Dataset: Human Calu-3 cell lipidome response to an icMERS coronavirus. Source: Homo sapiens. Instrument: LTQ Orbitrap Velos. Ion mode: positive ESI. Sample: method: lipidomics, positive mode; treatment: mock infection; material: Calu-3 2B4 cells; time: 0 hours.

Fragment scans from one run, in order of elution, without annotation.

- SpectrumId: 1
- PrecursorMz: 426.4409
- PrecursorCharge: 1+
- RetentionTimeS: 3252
102.022:107,
111.000:117,
213.193:81,
227.226:90,
259.306:245,
269.267:98,
292.069:91,
324.325:93,
329.262:95,
339.349:155,
344.173:84,
349.353:133,
353.195:149,
366.315:111,
368.457:136,
371.322:113,
381.277:229,
390.426:133,
391.394:229,
392.389:94,
408.337:999,
409.309:969
END

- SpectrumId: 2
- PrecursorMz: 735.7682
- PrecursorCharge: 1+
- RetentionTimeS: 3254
350.284:206,
361.311:60,
368.448:996,
369.436:999,
376.300:262,
387.307:91,
718.604:68
END

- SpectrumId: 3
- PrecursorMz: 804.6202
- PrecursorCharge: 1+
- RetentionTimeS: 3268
605.627:999,
621.576:44,
649.681:29,
745.586:238,
746.653:295
END

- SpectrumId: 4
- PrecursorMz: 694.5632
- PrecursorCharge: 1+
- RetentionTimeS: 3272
184.073:999,
185.077:276,
186.078:129
END

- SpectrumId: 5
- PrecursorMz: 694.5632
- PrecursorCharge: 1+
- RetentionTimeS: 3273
184.003:999,
185.006:297,
186.017:132
END

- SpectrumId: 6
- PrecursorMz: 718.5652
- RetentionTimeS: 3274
183.971:999,
184.957:163,
185.978:54,
477.368:30,
575.521:20,
576.549:24,
577.537:174
END

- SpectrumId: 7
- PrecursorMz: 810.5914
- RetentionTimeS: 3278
183.984:999,
184.987:200,
185.967:46,
391.176:22,
625.563:60,
627.528:28,
687.469:55,
749.593:21,
750.598:103,
751.561:96
END

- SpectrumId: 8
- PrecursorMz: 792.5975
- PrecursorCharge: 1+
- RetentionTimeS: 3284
183.985:978,
605.610:42,
606.674:79,
607.610:308,
651.574:999
END

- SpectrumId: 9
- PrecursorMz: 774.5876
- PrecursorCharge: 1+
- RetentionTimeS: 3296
184.009:805,
185.009:173,
186.023:38,
385.295:311,
390.271:999,
730.547:33,
756.614:172
END

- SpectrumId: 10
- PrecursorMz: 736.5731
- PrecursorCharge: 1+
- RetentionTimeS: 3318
124.999:24,
184.073:999,
185.077:252,
186.077:109
END

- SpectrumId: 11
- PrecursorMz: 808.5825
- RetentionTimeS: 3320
183.962:999,
624.640:71,
625.652:47,
628.677:92,
646.694:39,
747.621:41,
748.550:462,
749.577:286,
750.707:26
END

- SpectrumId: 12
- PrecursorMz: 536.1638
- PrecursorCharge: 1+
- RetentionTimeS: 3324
147.065:161,
149.045:465,
167.055:51,
221.084:133,
223.063:101,
225.042:29,
239.095:40,
281.051:999,
299.061:644,
326.965:128,
341.017:147,
344.976:160,
355.070:24,
359.028:101,
415.036:502,
503.106:32
END

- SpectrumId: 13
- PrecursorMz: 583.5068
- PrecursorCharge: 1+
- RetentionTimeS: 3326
130.958:43,
134.967:39,
157.037:40,
171.069:35,
185.085:58,
201.218:55,
203.111:94,
261.248:48,
267.172:71,
269.191:171,
271.318:57,
277.210:81,
279.240:999,
285.265:157,
287.193:71,
305.186:44,
425.467:42,
491.538:179,
509.581:97,
527.370:41,
547.526:62,
565.564:254
END

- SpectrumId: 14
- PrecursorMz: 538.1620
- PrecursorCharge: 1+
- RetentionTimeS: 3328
147.065:269,
149.045:796,
150.044:113,
151.041:225,
167.055:101,
221.084:145,
223.066:147,
281.051:902,
282.051:388,
283.048:999,
299.061:571,
300.062:278,
301.059:660,
328.963:169,
341.018:94,
343.015:211,
344.976:95,
346.974:217,
361.026:130,
415.035:121,
416.037:150,
417.034:920
END

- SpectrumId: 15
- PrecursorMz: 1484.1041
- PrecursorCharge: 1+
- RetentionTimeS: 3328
716.584:427,
718.669:725,
719.821:46,
731.822:235,
736.861:250,
742.664:999,
743.763:504,
766.858:287,
767.704:547,
768.930:340,
769.782:212,
782.780:75,
795.824:111,
806.881:123,
853.643:249,
949.707:189,
950.542:73,
1426.101:245
END

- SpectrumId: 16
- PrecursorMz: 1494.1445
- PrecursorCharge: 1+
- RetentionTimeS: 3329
734.646:926,
748.681:143,
760.671:999,
774.689:134,
917.684:57,
943.683:62,
1435.174:61
END

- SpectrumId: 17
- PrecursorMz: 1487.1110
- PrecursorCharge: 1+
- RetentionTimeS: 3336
600.832:401,
667.781:199,
692.588:205,
718.703:911,
719.777:835,
724.664:266,
732.589:180,
742.686:244,
743.805:500,
744.780:635,
745.661:294,
758.762:295,
768.693:671,
769.798:999,
782.841:772,
794.781:282,
795.741:236,
809.770:159,
829.798:327,
926.542:282,
1203.924:245,
1428.339:181
END

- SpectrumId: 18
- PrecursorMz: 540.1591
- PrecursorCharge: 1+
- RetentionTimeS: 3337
147.065:153,
149.045:575,
149.062:132,
150.043:132,
151.041:386,
223.080:136,
281.051:306,
282.052:257,
283.048:999,
284.048:352,
285.046:440,
299.061:193,
300.062:165,
301.058:678,
302.059:230,
303.056:290,
343.015:148,
346.973:125,
348.972:151,
417.035:247,
418.033:216,
419.031:707
END

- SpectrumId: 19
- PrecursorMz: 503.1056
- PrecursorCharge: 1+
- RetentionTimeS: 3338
147.065:341,
149.045:999,
167.055:107,
221.084:257,
225.042:22,
239.095:66,
281.051:917,
299.061:564,
324.985:26,
326.966:324,
341.017:191,
344.976:398,
359.028:130,
415.036:245
END

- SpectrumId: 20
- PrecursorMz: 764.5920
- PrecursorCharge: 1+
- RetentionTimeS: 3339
125.000:29,
184.073:999,
185.077:427,
186.077:450,
187.081:99
END

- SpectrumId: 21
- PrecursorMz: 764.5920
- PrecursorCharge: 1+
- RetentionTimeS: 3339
183.976:999,
184.956:524,
185.989:489,
186.980:105,
188.008:27,
705.595:181
END

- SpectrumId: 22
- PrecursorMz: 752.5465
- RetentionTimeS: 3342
93.069:49,
135.118:46,
139.906:42,
172.975:42,
191.040:49,
267.287:56,
361.273:134,
362.277:238,
363.282:168,
364.263:98,
365.265:160,
366.263:69,
387.289:629,
388.292:999,
389.296:748,
391.279:60,
392.281:59,
466.387:47,
592.286:45,
693.486:76,
734.540:75,
752.551:65
END

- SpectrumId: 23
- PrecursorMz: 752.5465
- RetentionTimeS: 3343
266.233:40,
267.249:23,
361.277:64,
362.312:119,
363.375:91,
364.288:797,
365.286:999,
366.261:506,
387.300:249,
388.303:480,
389.298:331,
390.281:366,
391.284:545,
392.292:304,
611.614:41,
693.512:32,
733.689:25,
734.612:549
END

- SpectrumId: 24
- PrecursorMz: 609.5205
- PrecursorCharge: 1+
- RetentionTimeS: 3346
135.008:37,
145.040:48,
149.123:37,
161.151:36,
175.138:39,
185.169:42,
213.151:55,
269.227:87,
277.236:45,
279.271:999,
285.344:53,
287.328:44,
303.319:39,
305.321:210,
311.344:70,
355.209:173,
371.333:36,
517.547:62,
535.581:48,
573.650:41,
591.594:411,
592.447:53
END

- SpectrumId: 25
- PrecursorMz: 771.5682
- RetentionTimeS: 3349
184.008:999,
184.987:155,
186.041:31,
386.327:88,
412.285:29,
504.467:24,
507.276:38,
630.670:59,
631.598:57,
649.661:29,
728.642:31,
729.572:365
END

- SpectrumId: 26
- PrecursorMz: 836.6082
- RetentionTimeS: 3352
184.032:999,
185.003:122,
186.055:47,
651.650:306
END

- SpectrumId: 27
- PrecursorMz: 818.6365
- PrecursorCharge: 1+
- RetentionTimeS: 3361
183.976:960,
309.307:81,
552.362:61,
619.677:64,
632.578:20,
633.672:223,
677.740:65,
758.575:46,
759.588:348,
760.619:999,
800.715:43
END

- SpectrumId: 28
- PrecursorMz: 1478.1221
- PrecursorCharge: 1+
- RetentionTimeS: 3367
692.784:27,
717.694:45,
718.656:999,
732.764:112,
734.682:25,
744.753:65,
760.651:690,
761.523:53,
774.671:152,
901.781:41,
943.871:97,
1419.118:68
END

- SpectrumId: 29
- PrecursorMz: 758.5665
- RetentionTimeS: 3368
183.978:999,
280.991:24,
292.269:118,
429.128:21,
503.243:30,
617.615:32,
634.638:35,
698.558:118,
699.553:183,
740.596:22
END

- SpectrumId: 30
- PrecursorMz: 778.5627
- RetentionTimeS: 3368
91.053:24,
93.069:26,
95.085:23,
119.085:25,
121.101:29,
131.085:43,
184.073:279,
185.076:34,
292.300:40,
293.303:53,
294.308:24,
387.289:525,
388.292:999,
389.295:706,
390.275:135,
391.280:191,
392.282:72,
465.309:21,
478.337:21,
573.509:22,
719.503:60,
760.554:40
END

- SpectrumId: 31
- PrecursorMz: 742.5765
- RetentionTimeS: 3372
184.022:911,
480.528:23,
502.408:66,
601.609:999,
683.067:29,
683.744:57,
698.682:35,
699.592:199
END

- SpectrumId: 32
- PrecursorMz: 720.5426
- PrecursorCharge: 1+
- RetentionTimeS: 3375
184.000:100,
577.626:107,
578.729:260,
579.576:999,
580.242:26
END

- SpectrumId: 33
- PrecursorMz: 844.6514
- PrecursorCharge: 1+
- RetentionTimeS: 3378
183.966:76,
560.381:25,
588.349:27,
633.608:33,
659.576:216,
661.519:26,
690.586:31,
703.636:154,
762.509:27,
784.681:65,
785.585:611,
786.681:999,
826.811:55
END

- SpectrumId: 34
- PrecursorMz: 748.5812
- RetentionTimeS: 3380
183.998:999,
364.252:286,
385.356:105,
607.546:33,
705.539:95,
730.544:52
END

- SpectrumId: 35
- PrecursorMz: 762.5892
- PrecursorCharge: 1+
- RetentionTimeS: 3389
183.994:999,
184.988:254,
185.973:93,
378.287:141,
385.264:57,
744.636:26
END

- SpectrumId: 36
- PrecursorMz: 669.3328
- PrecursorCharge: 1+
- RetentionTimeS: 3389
277.256:80,
295.295:757,
340.035:279,
650.218:20,
652.236:999
END

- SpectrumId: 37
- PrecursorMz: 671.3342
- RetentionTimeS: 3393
151.188:29,
221.225:24,
277.250:79,
295.294:541,
296.328:204,
297.344:206,
340.104:73,
341.156:75,
342.068:186,
651.828:33,
652.588:58,
653.718:308,
654.382:999
END

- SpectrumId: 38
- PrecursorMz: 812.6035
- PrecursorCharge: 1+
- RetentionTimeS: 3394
184.007:999,
184.994:182,
185.979:30,
751.702:30,
752.624:149,
753.608:33
END

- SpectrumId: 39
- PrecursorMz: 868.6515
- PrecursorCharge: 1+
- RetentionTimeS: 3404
311.243:20,
356.353:25,
361.445:31,
425.361:24,
464.322:23,
504.498:23,
661.697:24,
683.631:426,
685.589:190,
731.613:22,
745.696:31,
770.613:41,
783.722:88,
808.549:124,
809.597:199,
810.730:999,
836.747:52,
850.940:73,
851.675:21
END

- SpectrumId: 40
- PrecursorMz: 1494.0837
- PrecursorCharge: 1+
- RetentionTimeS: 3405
732.695:59,
733.837:193,
734.768:999,
735.741:676,
747.784:30,
748.727:136,
749.657:107,
760.694:839,
761.634:651,
762.673:55,
774.798:100,
775.803:86,
776.685:20,
788.950:29,
917.748:65,
918.783:32,
943.655:43,
944.839:32,
945.896:24,
1436.141:82
END

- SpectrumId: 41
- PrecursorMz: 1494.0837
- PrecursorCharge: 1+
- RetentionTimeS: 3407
707.829:27,
732.699:114,
733.666:174,
734.640:882,
746.803:28,
748.006:41,
748.732:73,
760.634:999,
761.640:143,
762.711:60,
774.686:169,
775.676:35,
776.616:26,
787.768:26,
917.672:52,
943.679:90,
944.809:28,
1434.032:27,
1435.096:74
END

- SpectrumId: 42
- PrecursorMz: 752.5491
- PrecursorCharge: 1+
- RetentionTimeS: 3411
359.267:82,
360.275:133,
361.265:110,
363.316:252,
364.271:305,
365.278:385,
366.274:187,
387.302:70,
388.297:143,
389.347:117,
390.288:999,
391.313:48,
392.325:406,
393.294:530,
394.295:308,
611.590:610,
733.664:41,
734.599:385
END

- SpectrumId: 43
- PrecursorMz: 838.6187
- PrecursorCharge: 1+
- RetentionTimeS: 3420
183.948:999,
184.940:256,
185.943:82,
262.072:21,
653.576:580,
756.696:25,
779.548:28
END

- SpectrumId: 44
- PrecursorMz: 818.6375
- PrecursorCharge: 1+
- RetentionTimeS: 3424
183.954:241,
552.451:31,
619.608:47,
633.631:999,
635.656:39,
675.607:29,
676.638:61,
677.579:675,
695.628:64,
758.559:54,
759.584:766,
760.649:159,
774.584:68,
775.562:487,
800.668:41
END

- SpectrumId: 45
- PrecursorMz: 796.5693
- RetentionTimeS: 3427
183.981:288,
184.969:23,
613.579:28,
653.633:90,
654.651:380,
655.598:999,
737.549:166
END

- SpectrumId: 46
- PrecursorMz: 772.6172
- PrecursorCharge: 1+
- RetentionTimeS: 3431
183.974:999,
184.994:179,
185.980:63,
603.617:51,
629.618:80,
630.702:54,
631.624:457,
649.601:31,
712.552:60,
713.550:62,
729.571:397,
754.826:21
END

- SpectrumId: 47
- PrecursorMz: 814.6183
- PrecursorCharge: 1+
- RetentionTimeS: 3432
183.971:999,
184.959:220,
185.967:50,
207.919:22,
629.601:205,
673.606:44,
691.544:32,
716.633:20,
754.627:27,
755.549:103,
771.561:44,
814.612:86
END

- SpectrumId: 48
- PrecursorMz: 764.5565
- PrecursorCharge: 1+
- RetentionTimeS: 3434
184.009:29,
280.301:27,
361.318:60,
378.281:999,
378.887:34,
387.321:413,
404.333:328,
623.599:57,
746.663:191
END

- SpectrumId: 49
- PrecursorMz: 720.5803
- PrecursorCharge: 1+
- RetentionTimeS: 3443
183.992:999,
184.976:205,
185.987:47,
478.343:29,
479.369:61,
480.389:26
END

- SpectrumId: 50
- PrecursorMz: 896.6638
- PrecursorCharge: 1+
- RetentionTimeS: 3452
306.059:40,
492.365:30,
504.466:157,
555.645:35,
591.609:50,
600.445:35,
612.389:44,
614.466:39,
626.387:113,
640.349:44,
689.637:38,
711.724:116,
713.559:59,
744.893:31,
798.713:44,
809.194:32,
809.805:66,
814.635:28,
836.569:999,
837.554:290,
878.784:144,
879.740:56
END

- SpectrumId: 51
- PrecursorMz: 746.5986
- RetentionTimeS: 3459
184.027:999,
185.008:206,
185.991:65,
504.451:30,
505.429:43,
506.495:27,
605.637:26,
703.644:28
END

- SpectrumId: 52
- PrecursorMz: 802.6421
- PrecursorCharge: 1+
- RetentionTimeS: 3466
183.967:577,
184.968:122,
185.959:40,
385.261:267,
418.287:999,
603.589:64,
617.562:25,
660.721:25,
661.593:52,
744.710:36,
758.562:133,
759.625:104,
784.657:140
END

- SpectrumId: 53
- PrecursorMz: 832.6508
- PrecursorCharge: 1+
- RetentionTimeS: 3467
125.001:22,
146.982:156,
184.073:999,
185.077:24,
246.089:43,
355.072:45,
627.529:54,
649.516:342,
773.506:53
END

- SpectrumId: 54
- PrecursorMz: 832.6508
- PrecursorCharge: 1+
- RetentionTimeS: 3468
183.972:121,
281.111:48,
355.033:78,
356.054:24,
633.663:144,
647.687:30,
649.560:195,
691.588:337,
709.584:38,
773.497:999,
774.601:154,
789.551:31,
814.685:45,
815.719:26
END

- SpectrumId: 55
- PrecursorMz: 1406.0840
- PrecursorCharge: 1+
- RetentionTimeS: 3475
339.354:172,
340.356:132,
364.271:482,
365.248:220,
366.266:38,
391.302:33,
462.363:45,
463.458:25,
561.661:134,
562.648:99,
563.593:50,
684.701:25,
685.739:69,
702.572:625,
703.642:999,
704.650:482,
924.895:69,
925.897:239,
926.936:268,
951.820:24
END

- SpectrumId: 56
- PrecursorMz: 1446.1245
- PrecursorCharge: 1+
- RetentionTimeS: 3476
364.346:21,
603.538:288,
702.671:56,
742.749:39,
743.771:117,
744.604:999,
745.206:55,
966.904:40
END

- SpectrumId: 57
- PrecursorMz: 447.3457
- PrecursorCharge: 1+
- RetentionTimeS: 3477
85.031:208,
99.024:163,
141.041:737,
148.997:56,
289.066:999,
307.179:331,
429.461:29,
431.192:31
END

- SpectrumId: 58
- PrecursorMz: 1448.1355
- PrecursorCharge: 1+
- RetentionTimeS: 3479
603.592:59,
604.540:72,
605.688:56,
702.546:28,
744.677:175,
745.657:265,
746.598:999,
968.898:77
END

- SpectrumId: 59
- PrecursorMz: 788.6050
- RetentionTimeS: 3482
184.007:999,
184.997:173,
186.016:45,
603.598:137
END

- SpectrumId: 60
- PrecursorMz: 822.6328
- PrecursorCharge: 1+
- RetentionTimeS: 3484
184.010:999,
184.957:94,
186.017:24,
639.618:135,
681.690:60,
740.716:26,
763.599:753
END

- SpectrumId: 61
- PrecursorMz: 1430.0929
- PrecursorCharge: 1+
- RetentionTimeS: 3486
339.284:178,
364.224:156,
390.284:325,
462.366:27,
561.538:91,
587.588:111,
684.668:30,
702.556:567,
710.572:47,
726.624:23,
728.544:999,
950.803:417
END

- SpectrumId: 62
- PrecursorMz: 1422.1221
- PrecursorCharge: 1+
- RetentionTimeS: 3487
577.675:25,
578.609:184,
579.753:133,
604.925:38,
699.678:31,
703.633:123,
704.751:30,
718.688:210,
719.975:336,
720.737:999,
721.696:29,
758.934:21,
942.159:32,
942.853:40,
960.827:41,
1265.611:22,
1315.065:43,
1336.216:34,
1345.046:35,
1362.191:48,
1363.389:29,
1404.509:57
END

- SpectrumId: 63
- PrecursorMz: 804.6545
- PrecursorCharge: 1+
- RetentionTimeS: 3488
91.054:33,
93.069:31,
95.085:48,
102.055:39,
105.070:42,
121.101:45,
135.117:32,
146.981:56,
164.008:34,
184.073:999,
185.077:139,
186.077:94,
265.251:41,
385.272:121,
386.276:175,
387.280:98,
390.276:36,
415.320:185,
419.310:38,
605.550:603,
663.532:99,
745.514:34
END
